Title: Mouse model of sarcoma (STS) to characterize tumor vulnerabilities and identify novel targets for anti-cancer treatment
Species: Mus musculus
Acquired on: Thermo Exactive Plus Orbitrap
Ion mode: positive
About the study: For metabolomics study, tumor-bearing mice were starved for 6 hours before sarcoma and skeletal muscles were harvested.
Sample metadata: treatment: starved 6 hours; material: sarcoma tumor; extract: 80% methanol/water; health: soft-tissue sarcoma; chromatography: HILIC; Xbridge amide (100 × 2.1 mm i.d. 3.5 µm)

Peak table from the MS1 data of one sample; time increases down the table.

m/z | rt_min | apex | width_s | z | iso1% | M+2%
476.745 | 9.20 | 5.6e4 | 9 | - | - | -
203.983 | 9.20 | 5.5e4 | 19 | - | - | -
220.910 | 9.20 | 5.1e4 | 5 | - | - | -
336.949 | 9.20 | 4.0e4 | 10 | - | - | -
238.940 | 9.20 | 3.6e4 | 7 | - | - | -
416.742 | 9.20 | 3.6e4 | 5 | - | - | -
318.888 | 9.20 | 3.4e4 | 6 | - | - | -
276.877 | 9.20 | 3.4e4 | 6 | - | - | -
254.917 | 9.20 | 2.4e4 | 5 | - | - | -
194.033 | 9.22 | 1.1e5 | 15 | - | - | -
236.888 | 9.22 | 8.7e4 | 8 | - | - | -
233.079 | 9.22 | 5.6e4 | 10 | - | - | -
222.030 | 9.22 | 4.9e4 | 10 | - | - | -
82.998 | 9.22 | 4.3e4 | 14 | - | - | -
274.105 | 9.22 | 4.1e4 | 7 | - | - | -
292.855 | 9.22 | 4.0e4 | 5 | - | - | -
184.046 | 9.22 | 3.7e4 | 8 | - | - | -
200.069 | 9.22 | 3.7e4 | 6 | - | - | -
428.037 | 9.22 | 3.4e4 | 6 | - | - | -
154.942 | 9.22 | 3.3e4 | 5 | - | - | -
311.076 | 9.22 | 2.2e4 | 5 | - | - | -
298.814 | 9.24 | 3.3e5 | 5 | - | - | -
158.013 | 9.24 | 2.2e5 | 9 | - | - | -
216.868 | 9.24 | 2.0e5 | 5 | - | - | -
314.845 | 9.24 | 1.8e5 | 10 | - | - | -
126.103 | 9.24 | 1.7e5 | 12 | - | - | -
116.986 | 9.24 | 1.6e5 | 9 | - | - | -
241.130 | 9.24 | 1.6e5 | 13 | - | - | -
276.908 | 9.24 | 1.6e5 | 6 | - | - | -
110.071 | 9.24 | 1.4e5 | 12 | - | - | -
143.036 | 9.24 | 1.2e5 | 11 | - | - | -
300.812 | 9.24 | 9.2e4 | 4 | - | - | -
396.791 | 9.24 | 8.9e4 | 11 | - | - | -
258.879 | 9.24 | 7.8e4 | 5 | - | - | -
160.133 | 9.24 | 7.6e4 | 11 | - | - | -
98.984 | 9.24 | 7.2e4 | 8 | - | - | -
349.055 | 9.24 | 6.7e4 | 8 | - | - | -
167.049 | 9.24 | 6.6e4 | 8 | - | - | -
109.076 | 9.24 | 6.3e4 | 10 | - | - | -
160.046 | 9.24 | 6.1e4 | 5 | - | - | -
184.074 | 9.24 | 5.1e4 | 12 | - | - | -
412.823 | 9.24 | 5.0e4 | 11 | - | - | -
316.844 | 9.24 | 4.7e4 | 8 | - | - | -
166.052 | 9.24 | 4.5e4 | 10 | - | - | -
137.046 | 9.24 | 4.5e4 | 14 | - | - | -
128.071 | 9.24 | 4.2e4 | 14 | - | - | -
227.114 | 9.24 | 3.4e4 | 6 | - | - | -
100.024 | 9.24 | 3.2e4 | 5 | - | - | -
456.813 | 9.24 | 3.2e4 | 6 | - | - | -
189.053 | 9.24 | 3.2e4 | 13 | - | - | -
102.968 | 9.24 | 2.9e4 | 5 | - | - | -
157.080 | 9.24 | 2.7e4 | 6 | - | - | -
429.241 | 9.24 | 2.7e4 | 8 | - | - | -
91.054 | 9.24 | 2.6e4 | 14 | - | - | -
100.076 | 9.24 | 2.2e4 | 5 | - | - | -
123.041 | 9.24 | 1.9e4 | 5 | - | - | -
282.840 | 9.26 | 3.8e5 | 5 | - | - | -
196.878 | 9.26 | 3.7e5 | 5 | - | - | -
340.882 | 9.26 | 3.2e5 | 8 | - | - | -
170.033 | 9.26 | 2.0e5 | 10 | - | - | -
158.922 | 9.26 | 1.4e5 | 5 | - | - | -
255.098 | 9.26 | 5.3e4 | 6 | - | - | -
120.102 | 9.26 | 4.4e4 | 33 | - | - | -
152.022 | 9.26 | 4.0e4 | 8 | - | - | -
143.039 | 9.26 | 3.3e4 | 6 | - | - | -
86.060 | 9.26 | 3.1e4 | 8 | - | - | -
101.071 | 9.26 | 2.9e4 | 5 | - | - | -
203.139 | 9.26 | 2.6e4 | 8 | - | - | -
190.003 | 9.26 | 2.6e4 | 8 | - | - | -
229.155 | 9.26 | 2.5e4 | 5 | - | - | -
266.866 | 9.29 | 4.7e5 | 5 | - | - | -
282.898 | 9.29 | 3.7e5 | 5 | - | - | -
348.869 | 9.29 | 2.4e5 | 5 | - | - | -
80.951 | 9.29 | 1.9e5 | 7 | - | - | -
278.956 | 9.29 | 1.4e5 | 5 | - | - | -
260.934 | 9.29 | 1.4e5 | 5 | - | - | -
202.886 | 9.29 | 1.3e5 | 6 | - | - | -
80.954 | 9.29 | 1.2e5 | 7 | - | - | -
216.015 | 9.29 | 1.1e5 | 8 | - | - | -
242.905 | 9.29 | 1.1e5 | 5 | - | - | -
286.931 | 9.29 | 8.2e4 | 9 | - | - | -
170.093 | 9.29 | 3.4e4 | 11 | - | - | -
313.144 | 9.29 | 2.9e4 | 13 | - | - | -
496.902 | 9.30 | 4.6e5 | 7 | - | - | -
406.911 | 9.30 | 3.6e5 | 6 | - | - | -
488.915 | 9.30 | 3.4e5 | 7 | - | - | -
184.920 | 9.30 | 2.6e5 | 6 | - | - | -
160.959 | 9.30 | 2.3e5 | 7 | - | - | -
226.931 | 9.30 | 2.1e5 | 12 | - | - | -
594.879 | 9.30 | 2.0e5 | 5 | - | - | -
504.889 | 9.30 | 1.6e5 | 13 | - | - | -
364.900 | 9.30 | 1.4e5 | 5 | - | - | -
676.881 | 9.30 | 1.3e5 | 5 | - | - | -
360.959 | 9.30 | 1.2e5 | 8 | - | - | -
438.859 | 9.30 | 1.2e5 | 10 | - | - | -
326.906 | 9.30 | 1.2e5 | 5 | - | - | -
262.907 | 9.30 | 1.1e5 | 7 | - | - | -
372.888 | 9.30 | 1.1e5 | 13 | - | - | -
446.904 | 9.30 | 1.1e5 | 6 | - | - | -
520.863 | 9.30 | 8.6e4 | 12 | - | - | -
